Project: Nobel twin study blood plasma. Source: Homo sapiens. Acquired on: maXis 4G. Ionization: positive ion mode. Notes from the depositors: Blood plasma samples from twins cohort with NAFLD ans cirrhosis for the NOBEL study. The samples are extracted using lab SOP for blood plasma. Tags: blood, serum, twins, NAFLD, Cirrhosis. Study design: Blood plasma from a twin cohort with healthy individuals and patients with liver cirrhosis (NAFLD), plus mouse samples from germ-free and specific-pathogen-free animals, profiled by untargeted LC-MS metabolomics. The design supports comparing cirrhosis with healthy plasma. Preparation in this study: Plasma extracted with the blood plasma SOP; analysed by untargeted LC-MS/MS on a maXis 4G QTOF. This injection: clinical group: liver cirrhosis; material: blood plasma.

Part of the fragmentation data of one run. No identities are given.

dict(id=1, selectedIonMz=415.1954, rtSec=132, msms=[(86.0953,0.39),(110.0712,0.26),(132.1004,1.00),(165.0786,0.10),(169.0740,0.18),(173.1288,0.15),(219.1333,0.42),(324.1461,0.13),(406.1873,0.23),(406.6869,0.27)])

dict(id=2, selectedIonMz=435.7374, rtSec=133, msms=[(80.0154,0.60),(86.0973,0.73),(87.0534,1.00),(225.0991,0.75),(312.3304,0.64),(339.8408,0.59),(394.7017,0.64),(416.2691,0.90),(422.7179,0.75),(434.1725,0.62)])

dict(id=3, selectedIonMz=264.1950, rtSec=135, msms=[(104.9980,0.15),(131.0689,0.16),(145.0500,0.17),(170.1187,0.19),(175.0504,0.18),(202.1183,0.18),(223.1188,0.17),(237.2135,0.22),(246.1890,0.50),(264.1976,1.00)])

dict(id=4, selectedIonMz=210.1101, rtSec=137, msms=[(113.0592,0.16),(114.0957,0.35),(124.0470,0.20),(144.9591,0.33),(153.0888,0.16),(167.0338,0.20),(183.1445,0.16),(191.0690,0.57),(205.9917,0.16),(210.1121,1.00)])

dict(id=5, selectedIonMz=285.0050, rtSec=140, msms=[(117.0555,0.38),(143.0725,0.32),(145.0510,0.13),(187.0629,0.12),(223.9681,0.30),(225.9677,0.88),(265.9795,0.22),(266.9858,0.11),(267.9780,1.00),(285.0017,0.17)])

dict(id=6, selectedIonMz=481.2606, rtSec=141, msms=[(203.1002,0.10),(214.9658,0.10),(230.1091,0.09),(233.0866,0.10),(271.1069,0.13),(297.9820,0.11),(309.0758,0.10),(369.4128,0.09),(419.6639,0.10),(481.2652,1.00)])

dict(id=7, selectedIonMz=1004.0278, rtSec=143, msms=[(285.9805,0.09),(422.0793,0.10),(463.4832,0.09),(464.8698,0.08),(642.7900,0.09),(671.9921,0.08),(691.8743,0.08),(944.0015,1.00),(944.9743,0.14),(945.9864,0.13)])

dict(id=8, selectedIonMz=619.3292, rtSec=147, msms=[(199.0741,0.42),(247.9308,0.22),(257.1499,0.23),(287.9475,0.34),(331.9521,0.29),(375.1477,0.24),(393.9669,0.27),(470.2227,0.39),(540.0019,0.47),(619.3296,1.00)])

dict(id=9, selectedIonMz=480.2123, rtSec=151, msms=[(169.0877,0.63),(194.0796,1.00),(203.0693,0.68),(267.1135,0.98),(285.1178,0.88),(301.1337,0.83),(302.1463,0.72),(303.1422,0.63),(375.1712,0.64),(435.1828,0.66)])

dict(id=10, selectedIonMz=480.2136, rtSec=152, msms=[(186.0862,0.18),(225.0984,0.28),(283.8330,0.16),(285.1329,0.32),(289.0664,0.21),(319.0054,0.17),(357.1590,0.26),(390.9714,0.18),(477.9561,0.22),(480.2150,1.00)])

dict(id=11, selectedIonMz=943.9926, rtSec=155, msms=[(175.0324,0.09),(434.4940,0.10),(440.8327,0.08),(444.0522,0.10),(522.9093,0.09),(635.2090,0.07),(667.5228,0.12),(696.5877,0.08),(941.0157,0.13),(943.9913,1.00)])

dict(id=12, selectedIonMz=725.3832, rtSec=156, msms=[(122.0660,0.16),(132.1035,0.21),(159.0942,0.24),(209.9658,0.17),(396.2238,0.21),(458.7173,0.18),(524.2639,0.17),(589.0054,0.19),(645.8092,0.24),(725.3826,1.00)])

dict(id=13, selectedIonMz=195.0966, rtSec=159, msms=[(113.9636,0.50),(132.9670,0.20),(135.9651,0.27),(136.1098,0.21),(138.0681,0.22),(139.1006,0.20),(149.9852,0.27),(177.0110,0.24),(179.0927,0.25),(195.0998,1.00)])

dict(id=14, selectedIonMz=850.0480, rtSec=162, msms=[(80.9467,0.08),(227.9241,0.14),(244.0571,0.12),(411.9456,0.09),(434.4574,0.09),(552.0768,0.08),(662.9077,0.09),(807.9965,1.00),(809.0223,0.10),(850.0590,0.17)])

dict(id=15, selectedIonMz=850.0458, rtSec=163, msms=[(159.0925,0.10),(227.9359,0.11),(297.9247,0.09),(319.9418,0.15),(322.9345,0.10),(543.9462,0.17),(807.9949,1.00),(808.0592,0.14),(809.0105,0.13),(846.4537,0.11)])

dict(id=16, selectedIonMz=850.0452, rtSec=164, msms=[(227.9292,0.18),(257.9588,0.16),(258.9548,0.14),(461.9973,0.13),(505.1252,0.14),(675.9755,0.17),(807.9955,1.00),(809.9893,0.15),(846.4326,0.19),(850.0510,0.16)])

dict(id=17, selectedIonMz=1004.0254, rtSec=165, msms=[(84.0804,0.11),(86.1022,0.09),(173.1260,0.09),(298.2014,0.10),(439.9487,0.08),(521.7735,0.10),(576.9268,0.10),(743.9064,0.08),(943.9937,1.00),(945.0131,0.44)])

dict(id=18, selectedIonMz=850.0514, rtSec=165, msms=[(154.0425,0.08),(182.0811,0.08),(226.1243,0.11),(360.8081,0.08),(576.8542,0.09),(622.0363,0.11),(675.9772,0.13),(808.0067,1.00),(809.0121,0.26),(850.0493,0.14)])

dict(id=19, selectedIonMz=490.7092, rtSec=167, msms=[(110.0664,0.13),(169.0764,0.11),(267.1123,0.09),(278.1313,0.08),(296.1066,0.08),(434.1681,0.07),(451.0498,0.10),(481.7060,0.09),(483.7351,0.07),(490.7090,1.00)])

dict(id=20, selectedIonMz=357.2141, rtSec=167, msms=[(143.0927,0.29),(145.0479,0.15),(159.0633,0.16),(202.1086,0.31),(216.1229,0.50),(217.1219,0.20),(250.1562,1.00),(290.0306,0.11),(342.1563,0.21),(357.2128,0.85)])

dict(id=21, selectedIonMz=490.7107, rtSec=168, msms=[(130.0633,0.07),(159.0941,0.09),(241.0715,0.06),(251.0404,0.07),(335.0737,0.08),(362.0899,0.06),(421.1335,0.07),(434.1581,0.10),(463.1348,0.07),(490.7135,1.00)])

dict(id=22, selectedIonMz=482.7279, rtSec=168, msms=[(110.0711,0.31),(132.1024,0.23),(159.0905,0.15),(160.0924,0.07),(245.1850,0.10),(296.1457,0.09),(356.8178,0.08),(434.1575,0.08),(480.2146,0.07),(482.7304,1.00)])

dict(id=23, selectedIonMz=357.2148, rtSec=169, msms=[(123.1169,0.18),(143.0910,0.34),(159.0635,0.23),(202.1073,0.19),(216.1177,0.24),(245.1476,0.12),(250.1534,0.90),(251.1556,0.11),(263.1665,0.10),(357.2140,1.00)])

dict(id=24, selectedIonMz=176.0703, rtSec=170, msms=[(125.9288,0.04),(130.0634,1.00),(131.0674,0.21),(167.0220,0.05),(176.0715,0.63)])

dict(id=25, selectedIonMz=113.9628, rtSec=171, msms=[(109.0111,0.17),(113.9624,1.00)])

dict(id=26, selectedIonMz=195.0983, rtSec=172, msms=[(103.1211,0.15),(113.9618,0.18),(130.0623,0.17),(135.0442,0.18),(136.9286,0.13),(137.0881,0.12),(138.0620,0.14),(172.9388,0.12),(184.1028,0.17),(195.0951,1.00)])

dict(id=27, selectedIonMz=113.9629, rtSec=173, msms=[(108.9542,0.10),(113.9627,1.00)])

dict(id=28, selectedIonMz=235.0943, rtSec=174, msms=[(82.0235,0.10),(98.9885,0.09),(99.9861,0.10),(135.0710,0.06),(149.0925,0.09),(180.9596,0.06),(200.1524,0.07),(212.9541,0.08),(228.9781,0.15),(235.0946,1.00)])

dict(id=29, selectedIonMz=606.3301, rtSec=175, msms=[(159.0924,0.13),(221.0795,0.07),(225.1646,0.11),(287.1793,0.06),(407.2480,0.09),(475.2334,0.06),(484.2474,0.05),(484.2907,0.06),(531.7747,0.08),(606.3289,1.00)])

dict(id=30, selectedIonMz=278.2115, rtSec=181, msms=[(120.0813,0.08),(121.0625,0.15),(147.0811,0.16),(163.1169,0.07),(208.8152,0.06),(215.1382,0.08),(248.1140,0.06),(260.2002,0.43),(263.0004,0.07),(278.2128,1.00)])

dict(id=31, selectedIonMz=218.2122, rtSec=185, msms=[(98.9733,0.09),(101.0595,0.09),(125.0025,0.09),(132.9670,0.07),(144.0170,0.08),(147.0254,0.07),(176.9847,0.10),(193.9893,0.12),(214.9328,0.08),(218.2123,1.00)])

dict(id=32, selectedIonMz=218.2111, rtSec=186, msms=[(93.0682,0.18),(106.9923,0.15),(118.0867,0.13),(129.9793,0.17),(131.9751,0.13),(145.0481,0.12),(152.9954,0.17),(159.0970,0.18),(207.0200,0.19),(218.2147,1.00)])

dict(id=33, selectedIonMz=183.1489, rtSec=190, msms=[(84.9576,0.11),(101.0756,0.12),(123.0423,0.08),(141.9591,0.20),(148.9794,0.08),(156.1394,1.00),(157.1432,0.11),(159.0765,0.11),(159.9644,0.21),(183.1510,0.54)])

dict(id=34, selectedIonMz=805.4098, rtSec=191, msms=[(159.0912,0.20),(170.0593,0.17),(173.1257,0.14),(216.1013,0.19),(299.0975,0.19),(316.1290,0.18),(403.1481,0.11),(508.9244,0.10),(801.4559,0.10),(805.4109,1.00)])

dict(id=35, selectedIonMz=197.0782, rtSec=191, msms=[(109.0151,0.08),(111.0414,0.05),(111.1159,0.11),(137.0868,0.08),(138.0984,0.08),(139.1138,0.12),(159.9744,0.06),(162.0593,0.09),(174.9848,0.08),(197.0791,1.00)])

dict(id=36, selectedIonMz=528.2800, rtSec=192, msms=[(86.0958,1.00),(87.0967,0.12),(132.1008,0.62),(166.0615,0.12),(201.1194,0.10),(245.1884,0.45),(418.2292,0.10),(454.2367,0.16),(510.2730,0.09),(519.7794,0.11)])

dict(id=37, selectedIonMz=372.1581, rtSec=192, msms=[(142.9763,0.05),(143.0948,0.04),(148.0505,0.29),(176.0822,0.79),(177.0818,0.10),(195.0250,0.04),(198.9373,0.06),(244.8798,0.04),(285.1181,0.05),(372.1608,1.00)])

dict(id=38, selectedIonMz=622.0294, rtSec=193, msms=[(161.0926,0.03),(185.9517,0.03),(210.9172,0.04),(245.9360,0.04),(292.9203,0.03),(332.9539,0.03),(393.9742,0.04),(477.9748,0.04),(540.0070,0.13),(622.0299,1.00)])

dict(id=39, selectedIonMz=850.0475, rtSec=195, msms=[(227.9287,0.13),(229.0182,0.12),(301.1064,0.13),(311.1111,0.13),(614.8487,0.15),(675.9732,0.13),(715.8603,0.12),(808.0082,1.00),(808.9883,0.23),(850.0545,0.55)])

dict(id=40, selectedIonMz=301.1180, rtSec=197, msms=[(227.0817,0.15),(227.1232,0.34),(240.0923,0.17),(255.1151,1.00),(256.1244,0.23),(266.0779,0.16),(267.0161,0.13),(268.0449,0.15),(285.1270,0.14),(301.1138,0.69)])

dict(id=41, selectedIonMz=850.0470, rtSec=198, msms=[(206.0119,0.09),(247.9270,0.11),(268.9009,0.09),(348.9716,0.10),(497.0822,0.09),(577.4438,0.09),(629.8481,0.11),(692.3335,0.09),(807.9943,1.00),(809.0078,0.21)])

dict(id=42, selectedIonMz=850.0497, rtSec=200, msms=[(230.9335,0.12),(411.9379,0.14),(431.9520,0.12),(471.9541,0.14),(627.9905,0.15),(632.8522,0.14),(686.9484,0.14),(808.0009,1.00),(809.0071,0.22),(850.0486,0.25)])

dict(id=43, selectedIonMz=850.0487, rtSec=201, msms=[(345.9060,0.10),(497.0352,0.10),(532.8061,0.11),(693.9904,0.11),(744.6716,0.13),(757.9509,0.10),(808.0037,1.00),(808.9924,0.13),(809.0292,0.14),(850.0488,0.18)])

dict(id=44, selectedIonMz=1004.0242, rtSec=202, msms=[(86.0945,0.11),(190.9418,0.10),(205.0836,0.18),(238.8382,0.10),(247.1307,0.10),(452.1643,0.12),(769.4095,0.11),(845.0073,0.10),(943.9911,1.00),(944.9925,0.22)])

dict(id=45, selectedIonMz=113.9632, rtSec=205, msms=[(90.9476,0.05),(113.9634,1.00)])

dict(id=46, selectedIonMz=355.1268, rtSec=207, msms=[(145.1035,0.06),(167.0616,0.06),(279.1069,0.10),(293.1357,0.07),(297.1183,0.08),(306.7123,0.09),(323.0988,1.00),(325.1031,0.06),(347.8483,0.07),(355.1220,0.56)])

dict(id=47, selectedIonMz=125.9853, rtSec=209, msms=[(84.9590,1.00)])

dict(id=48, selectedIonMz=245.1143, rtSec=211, msms=[(95.0059,0.07),(119.0880,0.11),(124.0352,0.07),(136.0057,0.07),(142.0715,0.09),(143.9919,0.07),(159.1148,0.16),(160.1175,0.08),(205.1179,0.12),(245.1167,1.00)])

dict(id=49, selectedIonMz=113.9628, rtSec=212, msms=[(90.9454,0.05),(113.9621,1.00)])

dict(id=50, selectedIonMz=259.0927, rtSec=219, msms=[(94.0618,0.09),(183.0188,0.08),(195.1280,0.10),(201.0387,0.11),(213.1545,0.10),(217.0146,0.12),(236.0019,0.21),(237.0298,0.09),(237.0896,0.10),(259.0952,1.00)])

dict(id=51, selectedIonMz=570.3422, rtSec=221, msms=[(104.1090,0.15),(184.0737,0.62),(281.0783,0.12),(287.0854,0.14),(412.2073,0.12),(475.2338,0.13),(526.5065,0.17),(552.3237,0.20),(553.3274,0.12),(570.3345,1.00)])

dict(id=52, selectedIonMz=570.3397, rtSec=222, msms=[(104.1068,0.27),(124.9998,0.18),(184.0720,1.00),(210.9670,0.13),(285.0628,0.25),(412.2068,0.15),(481.1019,0.16),(490.0929,0.13),(516.3131,0.14),(570.3346,0.84)])

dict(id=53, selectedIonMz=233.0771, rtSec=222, msms=[(98.9860,0.81),(113.0973,0.56),(116.9738,0.69),(160.9960,0.73),(163.0202,0.67),(166.0074,0.83),(188.9687,1.00),(193.0055,0.69),(217.1416,0.67),(219.0708,0.65)])

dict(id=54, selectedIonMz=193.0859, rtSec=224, msms=[(103.0506,0.20),(105.0605,0.23),(131.0347,0.17),(135.0450,0.35),(138.0680,0.16),(148.0852,0.20),(151.0735,0.46),(166.0919,0.21),(168.9458,0.18),(193.0892,1.00)])

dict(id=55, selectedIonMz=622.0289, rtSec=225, msms=[(167.9418,0.05),(204.9714,0.05),(212.9138,0.04),(229.9164,0.05),(245.9331,0.05),(247.9308,0.04),(411.9866,0.04),(413.9693,0.06),(540.0084,0.12),(622.0275,1.00)])

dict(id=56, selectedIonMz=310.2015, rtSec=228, msms=[(83.0093,0.14),(85.0274,0.22),(116.0380,0.13),(124.0467,0.14),(153.0916,0.13),(158.9934,0.14),(193.1437,0.14),(244.9405,0.15),(299.1462,0.15),(310.2044,1.00)])

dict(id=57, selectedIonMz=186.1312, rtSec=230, msms=[(75.0243,0.24),(84.9598,0.20),(139.1111,0.30),(143.9961,0.20),(161.9791,0.16),(163.0538,0.20),(163.1155,1.00),(171.1043,0.18),(175.0722,0.21),(181.9573,0.15)])

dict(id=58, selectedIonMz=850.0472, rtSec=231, msms=[(285.0816,0.07),(299.9243,0.10),(471.9637,0.08),(539.2459,0.07),(563.9930,0.07),(675.9758,0.12),(808.0004,1.00),(808.9952,0.20),(826.1065,0.08),(850.0495,0.26)])

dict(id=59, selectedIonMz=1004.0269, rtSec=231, msms=[(265.1111,0.11),(267.0302,0.09),(590.9949,0.09),(666.0878,0.08),(677.1345,0.09),(764.0700,0.09),(772.3174,0.09),(927.8820,0.09),(943.9963,1.00),(944.9877,0.34)])

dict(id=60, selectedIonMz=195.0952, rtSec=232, msms=[(107.0508,0.32),(113.9647,0.25),(135.0377,1.00),(136.9320,0.30),(137.0610,0.26),(141.0347,0.49),(153.0722,0.39),(154.9911,0.33),(161.1043,0.33),(188.9690,0.31)])

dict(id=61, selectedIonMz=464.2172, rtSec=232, msms=[(130.0647,0.08),(283.1416,0.08),(297.1154,0.27),(299.0269,0.08),(317.1369,0.08),(344.1537,0.08),(377.0801,0.07),(390.1758,0.08),(435.1619,0.08),(464.2209,1.00)])

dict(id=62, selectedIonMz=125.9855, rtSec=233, msms=[(84.9590,1.00),(97.1004,0.14),(98.0573,0.14),(106.9996,0.09),(109.0340,0.18),(110.0613,0.05)])

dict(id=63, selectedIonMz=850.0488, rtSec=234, msms=[(227.9211,0.16),(236.9580,0.14),(468.9187,0.15),(543.9828,0.14),(623.1240,0.12),(654.3105,0.12),(733.0225,0.14),(808.0003,1.00),(809.0057,0.32),(817.3132,0.12)])

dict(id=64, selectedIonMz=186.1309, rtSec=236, msms=[(101.9866,0.23),(113.9604,0.32),(127.0955,0.42),(139.1119,0.22),(140.9860,0.23),(145.1037,0.68),(163.1157,1.00),(164.1135,0.24),(180.0010,0.22),(186.1310,0.78)])

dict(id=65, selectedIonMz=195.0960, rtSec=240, msms=[(113.9603,0.53),(126.9975,0.33),(135.0442,1.00),(135.0774,0.26),(137.1324,0.24),(138.0631,0.23),(140.1033,0.23),(152.9468,0.27),(172.9766,0.21),(177.0520,0.40)])

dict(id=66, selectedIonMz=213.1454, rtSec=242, msms=[(75.0442,0.13),(83.0223,0.11),(114.9956,0.09),(137.0936,0.11),(143.9991,0.10),(167.9894,0.10),(168.9886,0.10),(172.9533,0.14),(202.1166,0.11),(213.1461,1.00)])

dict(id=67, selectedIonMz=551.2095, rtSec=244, msms=[(95.0103,0.14),(198.0842,0.14),(375.1753,1.00),(445.5332,0.15),(470.9803,0.14),(488.0783,0.14),(507.4966,0.28),(514.3024,0.15),(526.9865,0.52),(545.9528,0.16)])

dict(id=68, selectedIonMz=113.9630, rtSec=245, msms=[(96.0502,0.10),(97.0653,0.12),(113.9624,1.00)])

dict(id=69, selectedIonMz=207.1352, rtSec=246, msms=[(79.0205,0.05),(90.9028,0.06),(125.9836,0.05),(148.0527,0.05),(163.0757,0.05),(167.0291,0.07),(170.0801,0.05),(174.9653,0.05),(191.0692,0.16),(207.1351,1.00)])

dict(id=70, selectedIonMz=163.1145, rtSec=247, msms=[(84.9621,0.17),(93.0366,0.16),(112.0538,0.20),(137.0581,0.23),(138.0532,0.16),(140.0381,0.15),(145.1062,0.44),(149.0649,0.19),(159.0149,0.15),(163.1161,1.00)])

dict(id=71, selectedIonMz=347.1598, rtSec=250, msms=[(115.0397,0.17),(162.0910,0.10),(185.1020,0.12),(190.0841,0.12),(231.1152,0.40),(233.1207,0.10),(265.0821,0.10),(305.1449,0.15),(329.1532,0.20),(347.1628,1.00)])

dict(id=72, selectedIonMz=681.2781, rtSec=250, msms=[(285.1204,0.20),(299.1098,0.13),(299.1392,1.00),(300.1411,0.23),(369.0531,0.12),(411.1509,0.19),(429.1677,0.89),(430.1660,0.15),(431.1657,0.13),(643.1367,0.12)])

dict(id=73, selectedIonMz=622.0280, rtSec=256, msms=[(227.9258,0.03),(247.9355,0.04),(329.9557,0.04),(349.9596,0.04),(351.9623,0.04),(352.9494,0.03),(477.9862,0.03),(540.0032,0.11),(541.0083,0.03),(622.0336,1.00)])

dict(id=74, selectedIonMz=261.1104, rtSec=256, msms=[(125.0974,0.06),(138.9499,0.07),(176.9807,0.15),(177.1043,0.06),(200.9902,0.06),(217.0852,0.08),(219.0188,0.06),(225.1533,0.08),(226.0664,0.07),(261.1104,1.00)])

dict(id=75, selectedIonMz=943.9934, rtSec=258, msms=[(197.1712,0.10),(376.1919,0.12),(386.0660,0.11),(404.1504,0.15),(414.4321,0.11),(645.6501,0.10),(744.5338,0.10),(816.0016,0.15),(831.4573,0.11),(943.9926,1.00)])

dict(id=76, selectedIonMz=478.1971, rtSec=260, msms=[(91.0581,0.14),(104.1087,0.14),(134.0617,0.10),(164.0679,0.11),(164.9207,0.10),(279.1127,0.15),(301.1342,0.11),(331.1273,0.10),(391.1488,0.11),(478.1961,1.00)])

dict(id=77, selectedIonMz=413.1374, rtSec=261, msms=[(142.9378,1.00),(144.9283,0.06),(183.1144,0.11),(194.0955,0.07),(214.1590,0.08),(253.1984,0.17),(254.1983,0.26),(271.1884,0.09),(411.2238,0.12),(413.1333,0.21)])

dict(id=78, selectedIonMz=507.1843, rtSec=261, msms=[(154.9297,0.15),(164.0748,0.13),(175.1541,0.18),(211.9323,0.18),(327.1622,0.16),(425.1415,0.26),(443.1413,1.00),(444.1460,0.46),(445.1456,0.29),(466.1501,0.22)])

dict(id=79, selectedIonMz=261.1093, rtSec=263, msms=[(80.9478,0.10),(129.0710,0.07),(134.9786,0.08),(142.9471,0.07),(161.1273,0.06),(176.9853,0.07),(212.0154,0.07),(218.9998,0.07),(244.1203,0.07),(261.1119,1.00)])

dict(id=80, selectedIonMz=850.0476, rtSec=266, msms=[(115.0513,0.09),(142.0457,0.09),(194.0021,0.10),(337.9468,0.11),(365.9165,0.10),(647.0338,0.10),(675.9846,0.14),(807.9946,1.00),(809.0104,0.17),(850.0448,0.12)])

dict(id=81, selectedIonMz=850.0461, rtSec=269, msms=[(120.0772,0.11),(227.9242,0.16),(303.9868,0.17),(359.9495,0.13),(391.9630,0.15),(503.0113,0.12),(543.9566,0.22),(807.9978,1.00),(809.0121,0.31),(850.0518,0.34)])

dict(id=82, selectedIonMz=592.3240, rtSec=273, msms=[(104.1067,0.48),(184.0704,0.91),(340.2096,0.18),(393.8788,0.19),(400.2577,0.22),(401.0572,0.21),(464.2171,0.26),(466.2376,0.45),(590.3169,0.50),(592.3321,1.00)])

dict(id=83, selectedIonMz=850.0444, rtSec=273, msms=[(84.0760,0.17),(135.0029,0.16),(212.9174,0.21),(229.0995,0.25),(403.0428,0.16),(431.9433,0.32),(452.9480,0.18),(649.4639,0.16),(807.9998,1.00),(809.0178,0.36)])

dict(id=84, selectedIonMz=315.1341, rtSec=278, msms=[(81.0687,0.08),(128.9842,0.09),(139.0042,0.08),(148.0793,0.08),(184.0795,0.09),(190.0875,0.08),(213.0037,0.08),(244.0947,0.08),(298.1250,0.10),(315.1354,1.00)])

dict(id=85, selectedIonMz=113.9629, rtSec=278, msms=[(113.0248,0.07),(113.9154,0.13),(113.9614,1.00),(114.0914,0.16)])

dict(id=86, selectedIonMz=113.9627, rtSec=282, msms=[(97.0608,0.06),(113.9636,1.00)])

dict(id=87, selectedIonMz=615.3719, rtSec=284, msms=[(145.1029,0.27),(177.1607,0.19),(239.1824,0.20),(281.2221,0.22),(367.3024,0.25),(368.3030,0.32),(385.3114,1.00),(386.3180,0.26),(403.3220,0.52),(579.3465,0.18)])

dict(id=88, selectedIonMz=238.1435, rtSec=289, msms=[(109.0655,0.05),(119.0818,0.05),(136.1080,0.07),(150.1259,0.06),(161.0453,0.08),(178.1214,0.62),(179.1340,0.04),(196.0096,0.05),(203.0229,0.04),(238.1454,1.00)])

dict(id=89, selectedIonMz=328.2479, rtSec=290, msms=[(83.0914,0.05),(85.0271,0.25),(161.0957,0.05),(169.0622,0.05),(264.9987,0.03),(267.1891,0.05),(269.1788,0.08),(291.1938,0.05),(326.0248,0.03),(328.2523,1.00)])

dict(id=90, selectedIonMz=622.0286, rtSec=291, msms=[(186.9685,0.06),(206.9672,0.04),(229.9190,0.04),(413.9690,0.04),(432.3128,0.14),(475.9937,0.05),(477.9800,0.04),(540.0085,0.08),(558.0190,0.04),(622.0283,1.00)])

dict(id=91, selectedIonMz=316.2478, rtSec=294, msms=[(85.0279,0.27),(86.0297,0.03),(144.1012,0.04),(155.1425,0.03),(178.1156,0.02),(185.1032,0.02),(253.1458,0.02),(257.1782,0.11),(258.1841,0.02),(316.2496,1.00)])

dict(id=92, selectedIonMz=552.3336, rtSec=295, msms=[(104.1057,0.19),(184.0730,0.61),(258.0537,0.10),(379.1948,0.10),(470.9906,0.12),(526.9913,0.15),(528.0121,0.11),(534.3129,0.13),(534.3464,0.15),(552.3299,1.00)])

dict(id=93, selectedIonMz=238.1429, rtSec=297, msms=[(106.0699,0.05),(109.1013,0.04),(115.0365,0.06),(136.0058,0.04),(164.1139,0.07),(178.1239,0.65),(194.9893,0.04),(219.1326,0.08),(225.1066,0.09),(238.1448,1.00)])

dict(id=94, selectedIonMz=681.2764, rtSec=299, msms=[(225.0992,0.10),(271.1429,0.18),(284.1206,0.18),(299.1371,1.00),(351.1337,0.12),(369.1433,0.18),(429.1675,0.68),(430.1721,0.26),(631.2531,0.10),(681.2786,0.11)])

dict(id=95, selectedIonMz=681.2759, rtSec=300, msms=[(225.0972,0.19),(239.1195,0.16),(285.1194,0.27),(299.1389,1.00),(300.1434,0.22),(429.1654,0.84),(430.1729,0.39),(529.2072,0.12),(649.2458,0.14),(681.2726,0.19)])

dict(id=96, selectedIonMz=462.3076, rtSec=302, msms=[(86.0324,0.15),(179.1255,0.15),(198.1825,0.11),(205.0967,0.15),(212.2024,0.11),(268.2606,1.00),(269.2687,0.24),(277.0785,0.12),(287.2409,0.17),(401.8893,0.11)])

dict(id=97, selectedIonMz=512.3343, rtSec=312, msms=[(104.1072,0.22),(105.1093,0.07),(125.0010,0.06),(184.0728,0.91),(185.0766,0.06),(186.0790,0.05),(237.2174,0.04),(378.6626,0.04),(494.3228,0.07),(512.3364,1.00)])

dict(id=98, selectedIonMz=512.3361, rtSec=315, msms=[(104.1043,0.77),(124.9994,0.35),(131.0762,0.18),(184.0726,1.00),(260.8371,0.19),(289.1364,0.44),(291.0345,0.18),(343.0989,0.15),(494.3409,0.18),(512.3420,0.70)])

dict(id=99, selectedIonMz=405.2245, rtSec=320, msms=[(155.1232,0.10),(157.0966,0.10),(171.1162,0.11),(223.0945,0.14),(223.1429,0.11),(282.0328,0.11),(292.9974,0.18),(403.1499,0.12),(403.2023,0.11),(405.2262,1.00)])

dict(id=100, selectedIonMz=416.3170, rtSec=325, msms=[(133.0974,0.15),(171.0058,0.18),(192.8701,0.23),(193.0775,0.19),(195.0327,0.15),(215.1829,0.24),(323.2679,0.22),(324.2806,0.39),(414.2439,0.39),(416.3203,1.00)])
